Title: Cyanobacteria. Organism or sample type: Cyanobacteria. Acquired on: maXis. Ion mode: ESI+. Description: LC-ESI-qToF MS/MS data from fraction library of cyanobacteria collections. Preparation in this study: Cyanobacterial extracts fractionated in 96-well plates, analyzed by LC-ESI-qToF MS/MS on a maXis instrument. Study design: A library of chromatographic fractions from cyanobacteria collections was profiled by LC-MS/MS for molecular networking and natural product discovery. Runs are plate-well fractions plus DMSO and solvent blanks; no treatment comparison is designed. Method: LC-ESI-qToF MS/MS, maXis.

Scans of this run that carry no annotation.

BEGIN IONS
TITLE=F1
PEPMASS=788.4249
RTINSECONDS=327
788.418 100
786.392 18
785.519 6
758.429 8
757.370 7
727.909 8
717.387 8
716.085 8
711.730 9
699.396 7
678.781 8
640.322 7
622.316 7
618.284 9
596.861 8
564.274 5
556.309 8
504.826 8
500.917 10
491.085 8
476.856 8
466.233 7
444.812 8
412.294 8
403.275 8
384.205 7
377.014 7
292.158 9
259.139 7
249.151 7
236.125 9
226.961 7
168.130 7
147.083 11
100.133 7
END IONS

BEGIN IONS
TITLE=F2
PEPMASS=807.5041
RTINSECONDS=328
807.498 100
804.464 5
804.380 4
803.443 5
760.127 3
746.476 3
744.270 3
739.208 4
723.423 2
723.277 3
718.751 3
698.833 3
680.431 3
672.882 3
655.892 4
604.887 3
592.397 4
591.370 4
580.597 3
554.689 3
536.305 3
514.247 3
505.350 3
387.250 3
289.226 3
283.973 3
266.901 3
234.105 3
227.955 2
226.950 5
205.082 3
200.956 2
172.088 3
127.111 3
107.892 3
END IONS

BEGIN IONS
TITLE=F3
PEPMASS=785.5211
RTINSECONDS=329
785.518 100
768.519 13
760.429 13
719.322 14
714.398 14
710.021 13
700.444 15
672.432 13
638.339 13
574.365 13
564.275 26
500.792 14
491.247 14
433.203 13
415.282 14
384.288 29
329.179 18
319.217 17
285.226 20
281.136 14
234.116 21
233.164 32
226.955 17
216.105 13
214.146 17
203.074 18
192.103 15
186.110 19
182.155 16
168.101 74
166.079 14
163.089 18
162.092 30
147.115 15
134.096 45
59.038 13
END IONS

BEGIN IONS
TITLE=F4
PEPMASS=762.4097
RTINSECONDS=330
762.404 100
760.444 5
759.450 10
758.448 18
749.170 4
736.455 3
691.946 3
690.365 4
670.107 3
659.389 3
639.415 3
638.937 3
638.409 3
608.306 3
581.311 3
580.309 3
565.293 3
560.865 4
557.326 3
554.357 3
544.304 4
510.379 3
495.334 4
493.330 4
473.220 3
407.270 3
403.221 4
308.187 3
299.066 3
287.104 3
277.188 3
242.154 3
190.084 3
179.111 3
162.097 5
100.117 3
END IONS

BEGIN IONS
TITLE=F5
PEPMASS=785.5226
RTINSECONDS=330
785.515 99
713.434 8
701.460 10
689.645 8
685.392 8
564.272 20
546.381 10
545.366 12
511.344 16
500.907 8
388.296 9
313.211 14
296.198 10
295.201 14
286.187 10
285.214 11
275.125 10
242.139 20
234.164 9
233.163 21
231.166 9
227.178 9
216.102 24
191.083 9
190.085 20
186.113 9
172.114 8
169.107 11
168.101 100
167.830 9
162.091 22
147.122 8
143.986 9
135.102 9
134.097 27
99.033 9
END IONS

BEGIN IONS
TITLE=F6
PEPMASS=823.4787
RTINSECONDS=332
823.475 100
821.426 7
805.392 8
795.897 8
774.909 7
766.375 7
762.309 6
758.447 7
751.454 9
718.808 7
706.911 9
684.798 7
684.350 8
668.217 11
666.952 7
659.265 8
634.928 7
624.291 7
594.346 5
581.230 8
561.087 9
555.791 8
531.972 8
473.740 9
437.197 7
418.964 10
351.011 10
330.169 10
327.678 8
250.948 9
246.128 9
170.102 9
160.131 8
END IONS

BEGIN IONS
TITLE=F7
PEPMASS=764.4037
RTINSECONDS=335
764.399 100
762.397 7
739.440 4
725.039 5
693.828 4
689.369 8
670.808 4
642.287 5
611.336 6
551.264 7
542.273 7
515.297 4
500.283 6
471.218 4
467.338 4
451.286 6
432.241 4
431.231 6
421.241 4
404.251 4
403.222 7
398.692 4
343.224 4
317.161 6
281.123 7
268.181 4
267.169 12
259.135 4
238.145 4
237.121 7
226.955 5
226.165 4
199.109 4
190.084 4
134.096 4
100.115 4
END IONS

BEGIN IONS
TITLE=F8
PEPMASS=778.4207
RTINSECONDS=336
778.415 100
776.917 7
775.411 16
774.406 16
730.378 6
710.483 5
708.380 10
707.382 10
689.355 16
680.228 5
646.395 5
645.358 6
641.321 8
593.128 6
567.261 7
562.347 6
556.298 5
547.322 6
547.282 5
501.287 7
443.139 6
432.226 7
431.233 5
427.160 6
424.277 6
412.257 6
410.945 6
370.179 10
369.161 5
354.926 6
353.177 5
351.190 6
289.869 6
288.157 6
226.961 7
180.106 5
END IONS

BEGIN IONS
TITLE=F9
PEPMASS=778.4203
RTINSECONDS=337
778.417 100
776.426 2
775.476 3
775.408 5
774.403 6
708.379 3
707.374 9
698.224 2
690.373 3
689.363 8
662.369 3
661.371 3
657.292 2
656.316 2
551.259 3
548.333 2
547.296 2
546.294 6
500.204 2
460.838 2
435.746 2
431.243 3
424.208 2
399.193 2
381.247 2
370.172 3
345.281 2
327.129 2
301.187 2
273.122 2
243.077 2
238.090 3
226.952 2
137.099 2
134.100 2
115.037 2
END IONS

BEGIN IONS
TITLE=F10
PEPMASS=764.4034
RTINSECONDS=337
764.399 100
762.388 9
729.796 5
702.379 5
695.864 5
690.365 7
666.861 5
661.367 5
645.419 5
637.852 6
627.898 5
613.292 5
547.257 5
517.239 9
516.828 5
514.292 10
431.239 9
409.237 5
386.253 5
273.145 5
271.073 5
268.125 5
268.096 5
267.166 8
265.966 5
254.098 4
237.128 5
235.144 5
219.067 4
202.089 6
191.089 5
190.083 5
162.094 12
135.098 6
134.098 6
126.059 5
END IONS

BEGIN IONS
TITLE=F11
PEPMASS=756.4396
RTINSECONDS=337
756.432 100
754.427 12
753.408 12
752.733 10
752.434 13
742.439 10
596.750 10
498.295 17
495.294 14
491.267 11
473.325 11
471.299 16
470.295 14
427.264 10
420.229 32
392.246 11
318.229 10
315.204 11
259.145 39
251.144 16
248.161 15
243.147 22
231.149 18
223.115 22
220.170 29
205.187 10
197.137 10
190.087 26
187.110 10
162.091 30
146.098 12
134.098 48
126.055 26
124.118 10
110.098 10
98.063 12
END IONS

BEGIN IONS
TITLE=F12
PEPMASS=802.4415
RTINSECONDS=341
802.437 100
786.337 3
732.407 5
696.373 4
695.371 3
694.345 4
690.357 4
689.369 4
687.723 3
637.323 4
619.329 4
582.892 4
570.315 3
569.283 5
566.261 3
541.304 3
538.326 4
526.734 3
480.989 3
474.269 3
471.244 3
456.218 4
441.201 3
430.188 4
424.174 4
414.224 3
413.264 4
382.218 4
381.184 3
377.204 4
371.167 4
370.205 4
354.195 4
288.918 3
270.140 4
127.084 4
END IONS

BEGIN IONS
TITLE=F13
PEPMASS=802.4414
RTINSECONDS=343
802.436 100
782.446 2
762.445 1
758.436 2
749.372 1
745.425 2
731.377 3
731.210 1
729.406 2
728.393 2
727.404 5
726.739 1
722.876 2
708.887 3
695.372 2
694.342 2
674.763 1
609.418 1
585.319 2
584.324 1
569.064 1
563.131 1
509.879 1
471.241 1
456.220 2
438.195 2
430.920 1
424.189 1
353.929 1
341.218 2
323.180 2
313.109 1
274.146 1
226.946 1
222.112 1
154.087 2
END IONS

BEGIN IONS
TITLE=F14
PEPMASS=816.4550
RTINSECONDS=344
816.452 100
813.530 10
799.316 7
765.327 7
747.417 9
745.405 13
744.406 8
743.375 7
735.905 7
728.420 8
727.409 8
724.948 9
702.526 9
694.338 10
616.054 7
594.962 9
587.297 8
586.333 7
585.369 8
584.327 26
582.123 7
542.917 7
499.332 9
481.295 7
470.208 7
464.786 7
452.215 9
374.264 7
342.878 9
327.934 7
292.896 11
270.978 8
268.970 7
244.928 9
157.099 8
133.978 7
END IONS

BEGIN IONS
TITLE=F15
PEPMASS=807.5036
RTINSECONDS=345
807.497 16
805.440 15
804.523 7
804.440 56
803.437 100
802.424 5
802.143 4
795.472 4
759.754 3
736.321 5
708.812 5
695.345 11
620.325 4
595.787 4
571.301 4
569.295 3
568.888 4
539.268 4
524.229 3
457.206 6
456.209 3
440.213 5
439.202 5
438.180 4
415.038 3
382.176 3
361.098 5
317.917 4
315.197 5
286.140 3
258.121 4
209.157 4
181.112 4
180.101 4
175.072 4
158.962 3
END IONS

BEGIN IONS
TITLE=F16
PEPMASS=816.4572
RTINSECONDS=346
816.451 100
776.456 2
761.153 2
747.379 2
746.405 3
745.424 2
729.376 2
727.406 3
718.292 2
695.344 3
680.976 2
678.342 3
653.147 2
614.914 3
599.358 3
590.726 2
589.290 3
586.251 2
585.336 3
584.700 2
584.331 8
455.292 2
454.175 2
452.213 3
426.789 2
379.910 2
364.157 2
313.190 2
295.104 2
281.156 2
272.214 2
262.133 2
260.121 2
226.951 3
200.951 2
158.968 2
END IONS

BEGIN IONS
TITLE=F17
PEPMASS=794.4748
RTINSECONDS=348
794.470 100
792.431 3
781.455 5
780.460 7
706.245 3
678.065 3
616.389 3
615.384 4
575.339 4
557.332 4
487.301 6
486.295 10
465.303 3
458.304 9
447.282 3
442.279 4
360.197 5
359.196 12
341.183 3
325.214 11
325.171 3
307.201 3
299.218 3
298.218 8
297.218 20
229.158 8
228.158 31
206.146 4
205.144 3
198.113 20
182.115 3
180.101 14
170.118 6
102.068 3
101.125 3
100.114 3
END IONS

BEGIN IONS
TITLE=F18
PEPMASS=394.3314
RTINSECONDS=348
394.329 100
390.708 13
377.331 10
349.246 10
319.192 9
317.664 9
305.231 8
288.972 10
284.204 10
272.172 8
269.182 8
252.150 12
248.146 9
204.077 8
180.096 8
125.057 9
100.111 10
END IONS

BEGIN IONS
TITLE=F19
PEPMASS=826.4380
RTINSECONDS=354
826.427 14
822.435 6
760.491 7
760.443 7
759.448 55
758.448 100
731.915 6
702.262 8
699.417 12
698.422 23
675.398 7
640.403 7
639.410 22
638.401 50
616.422 8
594.350 14
580.388 10
579.380 15
578.381 22
578.072 6
571.906 6
554.341 7
553.348 9
506.376 6
494.335 7
493.324 14
422.317 7
330.031 7
308.201 11
290.167 10
261.164 6
201.133 7
175.146 7
169.120 6
150.128 6
82.978 7
END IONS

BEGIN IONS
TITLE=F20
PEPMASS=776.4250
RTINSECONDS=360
776.419 100
774.408 15
767.344 2
761.313 2
757.562 2
748.419 2
732.399 3
730.419 3
730.365 2
709.057 2
702.388 3
701.387 4
685.867 2
672.790 2
665.951 2
608.296 3
599.179 2
558.315 2
539.338 2
525.077 2
523.801 2
514.329 2
496.100 3
493.320 2
468.858 2
421.275 3
357.168 2
356.153 2
342.182 2
271.165 2
226.949 2
190.081 2
190.012 2
182.118 2
165.088 2
100.114 2
END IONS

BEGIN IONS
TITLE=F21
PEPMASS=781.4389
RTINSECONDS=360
781.434 11
779.429 20
778.426 70
777.422 100
776.346 4
774.035 4
763.110 4
752.443 4
749.432 5
729.403 6
703.383 6
703.323 4
691.754 4
652.583 4
599.300 4
570.375 4
565.285 6
564.279 6
559.307 6
558.310 4
434.260 4
428.341 4
416.272 4
378.186 4
372.292 4
371.206 5
320.096 4
311.196 5
273.148 4
271.178 4
245.121 5
229.170 4
202.091 4
179.146 4
157.096 5
133.983 5
END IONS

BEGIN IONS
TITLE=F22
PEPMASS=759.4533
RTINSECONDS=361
759.447 86
757.447 13
756.442 50
755.441 100
699.414 11
698.421 32
641.402 10
639.408 20
638.394 35
613.370 10
579.382 22
578.381 25
554.354 13
553.349 32
546.348 11
503.297 12
502.292 12
494.331 23
493.331 42
440.282 13
387.249 11
322.206 16
264.148 10
254.161 11
253.154 23
244.127 19
236.152 10
226.158 9
223.107 9
195.116 15
187.148 12
173.090 11
163.095 10
162.090 17
135.102 10
134.098 11
END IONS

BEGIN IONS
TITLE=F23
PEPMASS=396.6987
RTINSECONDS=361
396.695 100
394.216 9
385.199 7
380.149 6
374.222 6
368.187 8
362.145 7
358.139 5
357.202 5
354.180 6
345.177 10
340.171 5
328.183 5
319.156 7
306.157 5
300.143 5
294.156 7
293.121 5
291.126 5
284.124 5
263.098 4
262.118 11
249.080 5
237.129 5
231.091 5
223.116 5
197.117 5
194.114 5
184.130 5
173.030 5
161.103 5
140.143 5
134.114 7
134.096 23
125.097 5
119.077 7
END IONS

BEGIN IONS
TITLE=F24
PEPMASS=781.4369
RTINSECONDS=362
781.441 6
779.428 22
779.013 2
778.425 65
777.754 2
777.422 100
776.423 4
733.393 5
721.407 2
703.384 4
702.391 5
610.292 2
609.306 3
565.288 4
559.323 4
524.379 2
446.262 3
444.256 3
423.269 2
422.275 2
405.184 2
404.681 4
399.674 2
383.211 2
351.201 2
314.102 2
279.131 2
END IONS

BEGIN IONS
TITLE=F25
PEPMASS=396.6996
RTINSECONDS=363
396.696 100
392.359 2
389.706 4
380.155 5
369.201 2
367.175 2
365.184 4
363.133 3
362.140 11
359.183 4
345.680 2
345.184 2
340.152 2
322.147 3
319.145 7
313.658 2
294.156 3
284.131 2
262.116 2
261.135 2
256.136 2
248.111 2
239.112 3
231.085 5
228.108 3
210.108 2
206.097 2
206.060 2
199.067 2
197.098 4
195.044 2
191.056 4
170.105 2
135.100 4
134.096 16
124.120 4
END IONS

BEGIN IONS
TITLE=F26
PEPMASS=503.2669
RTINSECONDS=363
503.264 100
501.286 8
501.206 8
500.315 9
473.130 13
452.272 7
440.173 8
425.159 11
404.195 14
397.310 8
396.696 9
366.160 22
365.168 13
364.165 20
359.179 8
280.259 9
262.114 8
199.036 10
192.945 9
163.077 9
133.104 12
END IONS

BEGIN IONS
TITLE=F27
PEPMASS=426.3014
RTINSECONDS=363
426.297 100
422.140 8
406.695 12
406.192 8
405.676 16
398.692 8
397.200 25
396.698 36
390.685 8
390.233 8
389.710 10
388.709 8
386.135 8
379.697 9
379.306 16
374.676 9
337.679 8
322.000 7
305.158 9
287.087 7
282.877 8
270.189 7
257.121 8
253.120 7
242.154 8
235.050 8
221.146 9
209.143 8
186.976 7
182.110 8
177.008 7
154.013 7
134.095 7
123.119 9
111.082 7
82.042 8
END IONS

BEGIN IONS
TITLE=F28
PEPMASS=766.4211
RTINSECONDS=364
766.413 100
762.406 9
735.359 7
691.377 12
642.271 14
641.470 10
627.315 11
626.311 9
517.235 7
509.254 8
492.877 8
450.357 7
403.227 7
397.695 7
397.199 15
396.699 22
392.690 9
389.207 14
388.708 10
388.226 8
368.197 9
359.181 7
354.169 9
281.122 7
264.161 7
262.930 7
258.201 8
246.172 7
245.118 9
201.139 8
149.115 8
148.120 8
135.102 9
134.098 8
109.100 7
95.084 7
END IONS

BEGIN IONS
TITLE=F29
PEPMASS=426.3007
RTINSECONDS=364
426.298 100
424.178 6
407.687 7
407.185 7
406.184 6
405.685 12
405.099 8
397.692 6
397.203 8
396.694 31
390.201 7
372.748 7
355.271 7
354.678 6
354.165 6
352.175 6
344.135 6
339.217 6
325.197 7
321.214 6
319.138 6
317.129 9
288.928 7
284.080 6
274.106 7
242.126 8
237.126 7
235.098 8
233.058 10
229.098 6
220.939 8
197.089 10
171.126 6
146.107 6
141.094 8
134.097 6
END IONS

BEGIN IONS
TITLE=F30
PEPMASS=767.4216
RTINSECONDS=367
767.417 100
765.417 20
765.245 16
764.416 44
749.350 19
698.349 15
692.388 16
663.380 19
642.295 21
626.278 15
605.842 15
596.244 18
515.322 17
493.846 15
493.231 18
486.202 16
474.802 16
466.796 15
433.240 15
431.916 16
415.249 15
398.247 24
395.230 15
334.159 15
327.977 15
305.186 16
301.141 30
289.202 22
287.199 20
261.122 15
247.248 18
221.131 20
198.108 20
183.113 18
134.097 15
74.032 18
END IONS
